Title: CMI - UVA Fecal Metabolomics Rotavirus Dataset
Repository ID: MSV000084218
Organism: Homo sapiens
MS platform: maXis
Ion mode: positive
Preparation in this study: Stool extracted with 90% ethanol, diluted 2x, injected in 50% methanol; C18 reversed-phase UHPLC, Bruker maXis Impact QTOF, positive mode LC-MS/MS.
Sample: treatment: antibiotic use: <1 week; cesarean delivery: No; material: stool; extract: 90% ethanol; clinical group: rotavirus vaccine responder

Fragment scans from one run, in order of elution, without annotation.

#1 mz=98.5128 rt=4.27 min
mz <- c(87.005, 96.009, 94.027, 86.006, 85.023, 97.011)
I <- c(100, 86, 42, 20, 18, 15)

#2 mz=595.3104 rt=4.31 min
mz <- c(595.312, 209.083, 593.329, 592.314, 574.247, 277.142, 245.144, 425.147, 407.217, 213.933, 236.071, 592.440, 143.064, 184.946, 321.214, 593.277, 143.039, 290.973)
I <- c(100, 15, 15, 11, 10, 10, 9, 9, 9, 8, 8, 8, 7, 7, 7, 7, 7, 7)

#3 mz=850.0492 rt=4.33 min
mz <- c(808.000, 808.988, 245.939, 675.982, 248.915, 175.985, 228.911, 846.505, 97.065, 431.960, 523.951, 553.616, 846.457, 486.063, 810.014, 563.977, 319.943, 371.159)
I <- c(100, 28, 20, 15, 14, 11, 11, 9, 9, 9, 8, 8, 8, 8, 7, 7, 7, 7)

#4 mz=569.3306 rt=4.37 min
mz <- c(569.328, 567.359, 227.134, 111.084, 245.140, 119.090, 567.298, 363.158, 255.131, 125.054, 195.123, 105.070, 85.031, 184.928, 321.126, 173.883, 174.110, 157.103)
I <- c(100, 14, 12, 10, 9, 8, 8, 7, 7, 6, 6, 6, 6, 6, 6, 6, 6, 6)

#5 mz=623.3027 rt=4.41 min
mz <- c(623.307, 393.973, 209.080, 478.000, 186.965, 254.927, 435.213, 228.911, 540.020, 407.163, 620.370, 169.086, 269.935, 229.923, 351.963, 232.921, 241.940, 246.984)
I <- c(100, 13, 12, 9, 9, 8, 7, 7, 6, 6, 6, 6, 6, 6, 6, 5, 5, 5)

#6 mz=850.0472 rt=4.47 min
mz <- c(807.999, 675.987, 808.997, 319.937, 245.934, 695.975, 246.920, 461.112, 247.937, 299.931, 655.972, 696.198, 337.950, 563.975, 543.314, 77.042, 175.989, 248.922)
I <- c(100, 14, 11, 9, 7, 7, 6, 6, 6, 5, 5, 5, 5, 5, 5, 5, 5, 5)

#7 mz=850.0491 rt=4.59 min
mz <- c(808.004, 809.012, 675.983, 299.928, 245.940, 850.042, 227.928, 563.961, 237.113, 246.920, 487.311, 337.202, 788.334, 173.984, 175.987, 299.770, 107.090, 144.084)
I <- c(100, 17, 14, 11, 9, 9, 7, 6, 5, 5, 5, 4, 4, 4, 4, 4, 4, 4)

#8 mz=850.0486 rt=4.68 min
mz <- c(808.005, 809.013, 850.057, 243.942, 586.931, 248.915, 675.971, 247.932, 212.913, 586.172, 245.937, 514.182, 655.970, 676.978, 226.971, 848.548, 209.092, 730.630)
I <- c(100, 15, 11, 7, 7, 6, 5, 5, 5, 5, 4, 4, 4, 4, 4, 4, 4, 4)

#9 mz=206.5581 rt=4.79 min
mz <- c(105.034, 179.003, 160.993, 197.015, 106.038, 77.039, 95.048, 204.060, 165.995, 195.051, 147.986, 198.016, 202.018, 128.965, 184.008, 133.049, 162.992)
I <- c(100, 27, 21, 20, 14, 8, 5, 5, 4, 4, 3, 3, 3, 3, 3, 2, 2)

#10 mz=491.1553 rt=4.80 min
mz <- c(334.098, 149.061, 105.034, 335.101, 179.003, 197.013, 160.992, 215.024, 475.109, 336.095)
I <- c(100, 12, 12, 8, 5, 4, 4, 3, 3, 2)

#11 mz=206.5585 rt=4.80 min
mz <- c(105.034, 197.015, 160.991, 179.005, 195.048, 77.038, 81.034, 81.935, 107.092, 120.065, 118.981, 196.955, 109.102, 106.021, 121.065, 126.053, 204.052, 162.007)
I <- c(100, 20, 17, 14, 5, 5, 5, 4, 4, 4, 4, 4, 3, 3, 3, 3, 3, 3)

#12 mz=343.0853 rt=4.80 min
mz <- c(105.034, 149.061, 285.027, 283.029, 77.039, 265.003, 106.037, 269.016, 150.064, 267.010, 284.029, 95.049, 212.990, 153.992, 95.086, 250.038, 287.029, 194.971)
I <- c(100, 58, 21, 15, 14, 11, 11, 10, 7, 5, 5, 4, 4, 4, 3, 3, 3, 3)

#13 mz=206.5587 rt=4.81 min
mz <- c(105.034, 179.004, 197.015, 160.990, 106.037, 195.054, 196.124, 198.017, 149.091, 165.113, 184.003, 165.995, 95.050, 81.071, 149.066, 183.034, 77.038, 107.039)
I <- c(100, 15, 12, 12, 9, 7, 5, 5, 4, 3, 3, 3, 3, 3, 3, 2, 2, 2)

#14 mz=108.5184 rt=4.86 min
mz <- c(87.005, 96.010, 104.038, 86.005, 90.909, 78.000, 81.071, 89.977, 85.021)
I <- c(100, 55, 20, 15, 14, 11, 8, 7, 5)

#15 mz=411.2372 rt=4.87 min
mz <- c(411.234, 343.181, 179.048, 218.162, 409.218, 123.080, 409.310, 194.073, 276.715, 233.153, 108.079, 192.905, 329.255, 318.838, 160.992, 158.092, 283.020, 99.081)
I <- c(100, 6, 6, 6, 5, 5, 5, 5, 5, 5, 5, 5, 5, 5, 4, 4, 4, 4)

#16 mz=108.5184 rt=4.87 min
mz <- c(87.004, 96.012, 96.111, 98.108, 95.000, 91.939)
I <- c(100, 41, 14, 11, 10, 8)

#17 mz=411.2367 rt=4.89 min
mz <- c(411.235, 245.071, 214.154, 320.035, 313.210, 203.141, 266.956, 355.163, 336.086, 373.132, 409.251, 129.070, 146.074, 253.155, 316.214, 105.028, 122.061, 165.095)
I <- c(100, 9, 8, 8, 8, 8, 7, 7, 7, 7, 7, 6, 6, 6, 6, 6, 6, 6)

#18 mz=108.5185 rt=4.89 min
mz <- c(87.004, 96.010, 77.999, 86.007, 95.010, 88.005, 82.998, 96.033, 77.001, 105.095, 90.945, 87.056, 105.015)
I <- c(100, 42, 15, 14, 11, 9, 6, 6, 6, 5, 4, 4, 4)

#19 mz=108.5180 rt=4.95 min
mz <- c(87.005, 96.012, 83.992, 78.002, 95.009, 97.011, 105.038, 89.941, 105.015, 88.998)
I <- c(100, 34, 32, 22, 21, 19, 18, 18, 17, 6)

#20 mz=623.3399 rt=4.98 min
mz <- c(623.341, 621.332, 311.122, 290.927, 225.930, 285.951, 477.987, 620.393, 251.141, 338.118, 125.098, 253.155, 247.932, 540.017, 81.069, 211.095, 207.927, 268.923)
I <- c(100, 19, 17, 16, 15, 15, 14, 14, 13, 12, 12, 12, 10, 10, 10, 10, 9, 9)

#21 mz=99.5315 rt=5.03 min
mz <- c(87.005, 97.011, 88.004, 86.026, 95.026, 96.009, 97.030, 81.939, 97.992)
I <- c(100, 67, 53, 30, 24, 22, 20, 20, 13)

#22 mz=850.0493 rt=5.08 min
mz <- c(808.000, 675.979, 809.014, 850.060, 543.954, 225.935, 184.074, 563.973, 267.096, 185.954, 807.923, 212.914, 611.360, 846.545, 227.927, 351.129, 246.924, 449.240)
I <- c(100, 31, 16, 13, 12, 10, 9, 9, 9, 9, 9, 8, 8, 8, 7, 7, 7, 7)

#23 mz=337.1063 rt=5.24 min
mz <- c(337.103, 237.136, 335.220, 110.979, 121.065, 317.232, 180.127, 251.097, 279.131, 166.990, 201.975, 207.978, 311.059, 331.228, 80.949, 108.080, 139.004, 247.036)
I <- c(100, 7, 7, 6, 6, 6, 5, 5, 5, 5, 5, 5, 5, 5, 5, 5, 5, 5)

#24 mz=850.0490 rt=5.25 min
mz <- c(807.999, 809.012, 675.974, 299.932, 185.956, 225.931, 228.913, 184.073, 847.438, 850.055, 290.945, 317.935, 185.932, 250.911, 655.963, 166.093, 695.989, 248.916)
I <- c(100, 18, 15, 12, 11, 11, 10, 8, 8, 8, 6, 6, 5, 5, 5, 5, 5, 5)

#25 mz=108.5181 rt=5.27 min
mz <- c(87.003, 96.014, 98.015, 95.014, 81.070, 99.014, 106.017, 87.046)
I <- c(100, 23, 20, 14, 13, 10, 10, 4)

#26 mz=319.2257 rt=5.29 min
mz <- c(319.224, 301.219, 132.107, 180.213, 202.162, 139.007, 213.104, 317.191, 317.212, 137.131, 253.110, 125.059, 299.055, 248.189, 261.194, 92.058, 299.027, 215.966)
I <- c(100, 34, 16, 15, 15, 12, 12, 12, 12, 11, 11, 10, 10, 9, 9, 9, 9, 8)

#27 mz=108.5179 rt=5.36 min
mz <- c(96.009, 87.005, 85.022, 80.026, 80.045, 77.998, 90.946, 90.991, 85.059)
I <- c(100, 62, 21, 13, 12, 11, 10, 6, 4)

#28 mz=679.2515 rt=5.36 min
mz <- c(365.139, 337.106, 366.141, 335.217, 219.163, 338.118, 538.584, 319.199, 510.315, 111.041, 183.083, 207.138, 531.795, 391.241, 616.821, 676.420, 163.112, 274.164)
I <- c(100, 92, 51, 14, 13, 13, 13, 13, 12, 11, 11, 10, 10, 10, 10, 10, 10, 10)

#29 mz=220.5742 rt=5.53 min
mz <- c(105.035, 197.012, 179.004, 77.038, 215.025, 160.991, 209.066, 106.034, 163.074, 164.079, 180.005, 218.071, 194.011, 117.002, 97.064, 153.989, 190.132, 135.116)
I <- c(100, 15, 14, 11, 11, 11, 10, 5, 4, 4, 4, 4, 4, 3, 3, 3, 2, 2)

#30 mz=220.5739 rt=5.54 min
mz <- c(105.034, 179.002, 160.994, 215.025, 197.012, 163.077, 165.997, 209.068, 77.038, 211.031, 216.026, 117.002, 180.006, 147.984, 95.049, 90.946, 81.032, 191.018)
I <- c(100, 23, 22, 20, 17, 10, 9, 7, 7, 5, 5, 4, 4, 4, 4, 4, 4, 4)

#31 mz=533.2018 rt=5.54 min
mz <- c(362.129, 105.034, 163.076, 301.111, 503.138, 197.013, 363.132, 179.003, 399.112, 160.992, 215.025, 164.079, 521.149, 149.060, 381.103, 106.038, 319.056, 504.141)
I <- c(100, 36, 32, 22, 10, 9, 9, 7, 6, 6, 6, 5, 5, 3, 3, 3, 3, 3)

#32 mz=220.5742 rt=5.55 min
mz <- c(105.034, 197.014, 215.024, 179.003, 163.079, 209.072, 160.990, 218.073, 106.039, 153.991, 208.006, 77.038, 147.985, 81.035, 198.022, 118.974, 150.965, 158.977)
I <- c(100, 24, 24, 21, 10, 9, 7, 5, 4, 4, 4, 3, 3, 3, 3, 2, 2, 2)

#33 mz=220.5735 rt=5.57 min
mz <- c(105.034, 197.011, 106.038, 179.005, 215.027, 81.034, 77.040, 160.991, 165.995, 163.080, 95.048, 197.207, 115.058, 149.994, 200.082, 165.083, 189.139, 93.067)
I <- c(100, 29, 29, 26, 13, 12, 12, 9, 7, 7, 7, 6, 5, 5, 5, 5, 5, 5)

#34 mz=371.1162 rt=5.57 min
mz <- c(105.034, 163.076, 106.039, 164.081, 293.042, 208.147, 255.023, 83.084, 294.018, 335.187, 334.164, 150.992, 283.140, 343.151, 180.978, 121.097, 135.081, 145.099)
I <- c(100, 72, 9, 7, 6, 6, 6, 6, 5, 5, 5, 4, 4, 4, 4, 4, 4, 4)

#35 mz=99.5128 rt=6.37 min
mz <- c(97.010, 88.005, 98.009, 87.006, 96.011, 78.999, 90.993, 80.001, 94.001, 93.001, 83.998, 89.000, 90.948, 97.118, 88.047)
I <- c(100, 52, 41, 36, 34, 17, 15, 13, 12, 11, 11, 9, 9, 8, 3)

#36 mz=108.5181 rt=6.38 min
mz <- c(96.009, 87.003, 97.010, 86.006, 82.997, 105.012, 86.108, 98.014, 106.014, 88.008, 107.009, 87.028, 90.909, 77.999, 94.014, 93.955, 106.125)
I <- c(100, 45, 41, 24, 13, 13, 12, 12, 12, 11, 11, 10, 9, 8, 7, 7, 6)

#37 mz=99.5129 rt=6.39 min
mz <- c(88.005, 98.008, 97.010, 96.009, 83.998, 78.999, 88.024, 88.999)
I <- c(100, 98, 96, 23, 18, 17, 15, 11)

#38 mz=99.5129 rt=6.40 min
mz <- c(97.011, 88.005, 89.005, 79.000, 98.008, 87.003, 96.007, 83.997, 85.021, 77.998, 81.058, 86.939, 85.939, 93.921)
I <- c(100, 89, 41, 37, 34, 29, 24, 13, 13, 13, 12, 12, 11, 11)

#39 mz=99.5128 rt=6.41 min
mz <- c(97.010, 88.005, 96.009, 88.022, 98.008, 89.000, 87.004, 87.950, 82.013, 83.996, 79.015)
I <- c(100, 41, 35, 17, 16, 9, 8, 8, 7, 7, 3)

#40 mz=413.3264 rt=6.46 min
mz <- c(413.326, 85.100, 89.061, 201.166, 396.324, 179.180, 385.325, 301.146, 411.317, 224.923, 288.134, 175.113, 397.353, 203.107, 365.892, 159.116, 183.101, 277.097)
I <- c(100, 3, 3, 3, 2, 2, 2, 2, 2, 2, 2, 2, 2, 2, 2, 2, 2, 2)

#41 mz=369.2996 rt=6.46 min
mz <- c(369.301, 339.164, 123.042, 109.102, 341.173, 191.016, 350.708, 304.149, 116.969, 256.820, 349.349, 194.013, 273.173, 77.038, 285.013, 187.069, 204.101, 125.100)
I <- c(100, 6, 5, 5, 4, 4, 4, 3, 3, 3, 3, 3, 3, 3, 3, 3, 3, 3)

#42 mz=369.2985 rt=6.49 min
mz <- c(369.299, 339.172, 303.148, 321.163, 116.985, 341.160, 193.021, 189.006, 285.135, 342.162, 305.142, 140.964, 187.028, 323.152, 165.007, 111.120, 152.998, 157.017)
I <- c(100, 25, 14, 12, 11, 10, 8, 7, 7, 7, 7, 7, 7, 6, 5, 5, 5, 5)

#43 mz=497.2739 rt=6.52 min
mz <- c(497.275, 283.174, 133.086, 93.071, 89.059, 479.407, 472.153, 494.316, 339.173, 283.148, 237.110, 107.084, 215.025, 235.131, 134.092, 177.113, 383.235, 443.306)
I <- c(100, 17, 12, 10, 10, 8, 8, 8, 7, 7, 6, 6, 6, 5, 5, 5, 5, 5)

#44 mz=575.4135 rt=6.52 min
mz <- c(575.414, 397.345, 398.353, 127.147, 195.129, 399.370, 573.400, 573.358, 169.090, 145.103, 427.198, 539.489, 225.060, 107.085, 176.985, 198.095, 333.243, 129.073)
I <- c(100, 6, 3, 3, 3, 3, 2, 2, 2, 2, 2, 2, 2, 2, 2, 2, 2, 2)

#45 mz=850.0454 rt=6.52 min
mz <- c(807.999, 675.978, 245.941, 808.997, 227.927, 563.973, 153.004, 694.027, 810.011, 319.931, 451.954, 133.085, 236.963, 850.058, 238.956, 169.962, 248.918, 164.959)
I <- c(100, 15, 15, 15, 13, 9, 7, 7, 6, 6, 6, 6, 6, 6, 5, 5, 5, 5)

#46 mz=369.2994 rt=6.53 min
mz <- c(369.298, 339.171, 203.023, 305.153, 169.036, 189.010, 158.995, 97.101, 105.072, 184.983, 95.016, 302.937, 175.009, 367.251, 109.062, 181.090, 173.014, 119.055)
I <- c(100, 11, 11, 10, 10, 8, 8, 7, 7, 7, 6, 6, 6, 6, 6, 6, 6, 5)

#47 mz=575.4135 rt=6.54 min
mz <- c(575.414, 573.403, 103.057, 313.276, 235.011, 236.149, 565.321, 181.078, 558.421, 121.067, 150.097, 217.161, 235.243, 572.356, 199.028, 206.995, 129.073, 165.135)
I <- c(100, 7, 7, 6, 6, 6, 5, 5, 5, 5, 5, 5, 5, 4, 4, 4, 4, 4)

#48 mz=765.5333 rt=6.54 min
mz <- c(765.534, 593.543, 123.082, 763.466, 171.103, 389.935, 258.993, 762.503, 216.917, 167.108, 341.961, 291.204, 417.312, 421.276, 139.074, 222.979, 262.113, 292.993)
I <- c(100, 5, 4, 4, 3, 3, 3, 3, 3, 3, 3, 3, 3, 3, 3, 3, 3, 3)

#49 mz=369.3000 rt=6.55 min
mz <- c(369.301, 321.153, 77.004, 339.171, 217.116, 90.042, 193.064, 254.984, 227.022, 238.986, 85.027, 192.028, 346.279, 367.165, 95.051, 100.957, 93.075, 99.044)
I <- c(100, 11, 10, 10, 8, 7, 7, 7, 7, 7, 6, 6, 6, 6, 6, 6, 6, 6)

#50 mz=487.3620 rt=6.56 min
mz <- c(487.361, 485.110, 327.289, 187.146, 285.083, 209.202, 297.150, 178.011, 209.876, 329.152, 484.402, 170.094, 381.327, 439.311, 133.099, 147.056, 345.273, 383.053)
I <- c(100, 13, 3, 2, 2, 2, 2, 2, 2, 2, 2, 2, 2, 2, 2, 2, 2, 2)

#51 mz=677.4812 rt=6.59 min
mz <- c(677.480, 674.922, 653.003, 332.103, 645.435, 473.358, 187.097, 614.785, 289.045, 177.119, 652.929, 365.237, 259.069, 437.201, 156.090, 545.351, 107.069, 133.102)
I <- c(100, 5, 5, 5, 5, 5, 5, 5, 4, 4, 4, 4, 4, 4, 4, 4, 4, 4)

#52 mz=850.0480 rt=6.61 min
mz <- c(807.996, 809.004, 675.980, 299.932, 850.052, 237.949, 563.976, 175.991, 245.935, 359.951, 694.002, 185.952, 232.917, 246.920, 250.908, 475.329, 162.965, 696.022)
I <- c(100, 19, 15, 9, 8, 7, 7, 7, 7, 6, 5, 5, 5, 5, 5, 5, 4, 4)

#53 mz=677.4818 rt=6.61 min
mz <- c(677.479, 189.029, 514.399, 347.147, 675.462, 265.176, 171.105, 345.982, 419.347, 109.099, 189.098, 231.070, 546.285, 95.086, 104.105, 133.084, 157.099, 259.213)
I <- c(100, 9, 8, 6, 6, 5, 5, 5, 5, 5, 5, 5, 5, 5, 4, 4, 4, 4)

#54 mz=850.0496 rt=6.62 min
mz <- c(808.003, 809.005, 227.923, 675.969, 89.059, 583.968, 516.177, 313.265, 381.361, 246.923, 810.022, 346.155, 589.488, 375.305, 635.983, 348.990, 480.880, 316.014)
I <- c(100, 25, 24, 10, 10, 9, 9, 9, 9, 8, 8, 8, 7, 7, 7, 6, 6, 6)

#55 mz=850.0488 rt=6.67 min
mz <- c(808.002, 809.007, 675.986, 212.916, 227.929, 299.933, 359.943, 175.993, 589.490, 243.940, 228.910, 516.165, 248.918, 137.063, 337.151, 319.934, 696.000, 850.042)
I <- c(100, 23, 12, 9, 8, 7, 6, 5, 5, 5, 5, 4, 4, 4, 4, 4, 4, 4)

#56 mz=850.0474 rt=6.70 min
mz <- c(808.001, 809.007, 675.984, 245.935, 850.058, 563.968, 247.931, 227.925, 847.577, 471.970, 225.929, 543.958, 107.085, 244.928, 248.921, 80.969, 411.941, 589.472)
I <- c(100, 18, 14, 13, 12, 9, 8, 7, 6, 6, 6, 6, 5, 5, 5, 5, 5, 5)

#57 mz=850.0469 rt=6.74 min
mz <- c(808.002, 675.984, 809.012, 245.941, 246.919, 212.922, 809.989, 247.931, 810.022, 412.367, 234.968, 184.074, 248.920, 238.026, 320.924, 357.949, 554.358, 850.042)
I <- c(100, 13, 13, 9, 8, 7, 7, 7, 7, 7, 6, 6, 5, 5, 5, 5, 5, 5)

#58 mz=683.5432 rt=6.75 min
mz <- c(353.266, 354.272, 681.457, 350.259, 355.272, 353.216, 680.414, 292.994, 197.136, 445.740, 123.040, 602.432, 95.011, 125.096, 188.102, 135.046, 313.280, 213.926)
I <- c(100, 22, 11, 9, 7, 4, 4, 3, 3, 3, 2, 2, 2, 2, 2, 2, 2, 2)

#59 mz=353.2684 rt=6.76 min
mz <- c(353.265, 155.073, 333.206, 148.090, 303.923, 184.204, 349.322, 94.037, 98.978, 351.221, 227.188, 106.066, 307.255, 175.144, 335.303, 215.017, 324.202, 351.177)
I <- c(100, 12, 11, 11, 10, 10, 10, 10, 10, 10, 9, 9, 9, 9, 9, 9, 9, 8)

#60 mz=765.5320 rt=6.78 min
mz <- c(765.537, 147.082, 632.648, 747.466, 94.074, 243.071, 385.334, 401.209, 441.894, 135.083, 277.223, 387.179, 412.371, 465.105, 225.106, 364.250, 155.148, 111.089)
I <- c(100, 10, 8, 8, 8, 8, 8, 7, 7, 7, 7, 7, 7, 7, 7, 7, 7, 6)

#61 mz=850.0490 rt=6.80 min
mz <- c(808.003, 808.995, 675.975, 245.939, 543.972, 227.930, 655.969, 228.900, 850.054, 185.952, 254.974, 451.959, 247.937, 155.000, 174.898, 320.921, 164.960, 381.077)
I <- c(100, 16, 13, 7, 6, 6, 5, 5, 5, 4, 4, 4, 4, 3, 3, 3, 3, 3)

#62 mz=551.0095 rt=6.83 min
mz <- c(549.375, 115.966, 95.013, 227.931, 229.923, 117.960, 480.988, 549.269, 529.024, 488.320, 224.970, 338.298, 189.121, 314.743, 537.004, 482.489, 498.475, 529.484)
I <- c(100, 36, 25, 24, 20, 19, 17, 17, 16, 14, 13, 12, 12, 11, 11, 11, 11, 11)

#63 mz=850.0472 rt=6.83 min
mz <- c(808.006, 809.001, 850.044, 245.938, 299.923, 228.909, 563.979, 675.980, 225.927, 163.117, 216.956, 583.966, 571.368, 246.922, 543.957, 810.011, 382.379, 218.128)
I <- c(100, 26, 11, 8, 7, 6, 6, 6, 5, 4, 4, 4, 4, 4, 4, 4, 4, 4)

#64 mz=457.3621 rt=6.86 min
mz <- c(455.354, 421.349, 439.361, 121.102, 119.091, 125.096, 135.121, 122.065, 110.104, 193.157, 255.209, 145.066, 147.106, 225.092, 173.143, 440.356, 331.235, 140.106)
I <- c(100, 47, 43, 38, 31, 26, 23, 22, 21, 20, 19, 18, 18, 17, 15, 15, 14, 14)

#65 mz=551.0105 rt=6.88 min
mz <- c(549.382, 115.965, 95.011, 537.001, 481.496, 488.300, 319.107, 264.049, 431.485, 530.423, 264.178, 473.155, 265.198, 472.983, 99.941, 436.853, 497.995, 548.409)
I <- c(100, 53, 37, 36, 25, 20, 20, 19, 16, 15, 15, 14, 14, 14, 13, 13, 13, 13)

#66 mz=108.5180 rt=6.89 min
mz <- c(88.005, 106.015, 87.004, 105.016, 89.010, 98.011, 97.012, 86.006, 82.997, 107.016, 96.013, 100.012, 76.011, 95.992)
I <- c(100, 95, 51, 33, 32, 32, 29, 22, 21, 17, 17, 15, 14, 12)

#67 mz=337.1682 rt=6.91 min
mz <- c(171.000, 174.994, 189.006, 225.045, 176.987, 291.083, 199.029, 199.011, 173.023, 241.072, 157.014, 227.042, 267.099, 167.014, 253.076, 142.997, 150.979, 184.996)
I <- c(100, 86, 85, 67, 60, 60, 57, 54, 54, 54, 52, 52, 51, 47, 45, 43, 43, 42)

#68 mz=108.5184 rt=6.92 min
mz <- c(106.016, 87.004, 97.010, 88.004, 98.012, 84.999, 99.993, 105.017, 86.008, 105.034, 95.014, 80.058, 100.011)
I <- c(100, 66, 50, 46, 40, 19, 16, 16, 15, 15, 12, 12, 7)

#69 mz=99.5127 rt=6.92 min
mz <- c(97.009, 88.004, 98.008, 89.003, 78.998, 87.004, 94.000, 96.013, 80.999, 76.932)
I <- c(100, 59, 36, 21, 11, 11, 5, 5, 5, 2)

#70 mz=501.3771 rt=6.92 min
mz <- c(501.379, 125.133, 498.270, 233.115, 177.113, 169.127, 499.345, 166.095, 212.039, 431.217, 269.132, 171.017, 341.294, 175.078, 199.063, 297.120, 471.874, 499.387)
I <- c(100, 7, 6, 6, 5, 5, 5, 5, 4, 4, 4, 4, 4, 4, 4, 4, 4, 4)

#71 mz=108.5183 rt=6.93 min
mz <- c(98.013, 96.009, 97.010, 87.005, 88.005, 106.016, 89.002, 94.051, 77.999, 105.016, 76.019, 107.010, 78.999, 101.119, 105.947, 90.905, 103.013)
I <- c(100, 67, 66, 62, 53, 36, 28, 21, 20, 20, 20, 16, 15, 11, 10, 9, 8)

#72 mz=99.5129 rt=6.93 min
mz <- c(97.010, 88.004, 98.008, 79.997, 89.001, 81.056, 93.002, 77.998, 87.006, 84.015, 97.956, 96.011, 78.999, 77.886)
I <- c(100, 62, 45, 20, 12, 8, 7, 7, 7, 6, 6, 5, 4, 4)

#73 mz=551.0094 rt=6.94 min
mz <- c(95.010, 115.966, 527.997, 536.993, 441.474, 432.242, 117.962, 509.280, 183.082, 246.914, 480.987, 538.002, 228.911, 263.044, 549.294, 113.968, 535.576, 368.981)
I <- c(100, 100, 76, 72, 62, 55, 53, 38, 37, 31, 31, 31, 27, 26, 25, 25, 24, 23)

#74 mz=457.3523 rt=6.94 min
mz <- c(457.354, 137.059, 147.119, 327.283, 123.042, 245.188, 263.168, 193.085, 219.035, 167.107, 123.115, 188.156, 215.181, 227.060, 393.349, 443.759, 239.071, 137.093)
I <- c(100, 8, 6, 6, 5, 4, 4, 4, 4, 4, 3, 3, 3, 3, 3, 3, 3, 3)
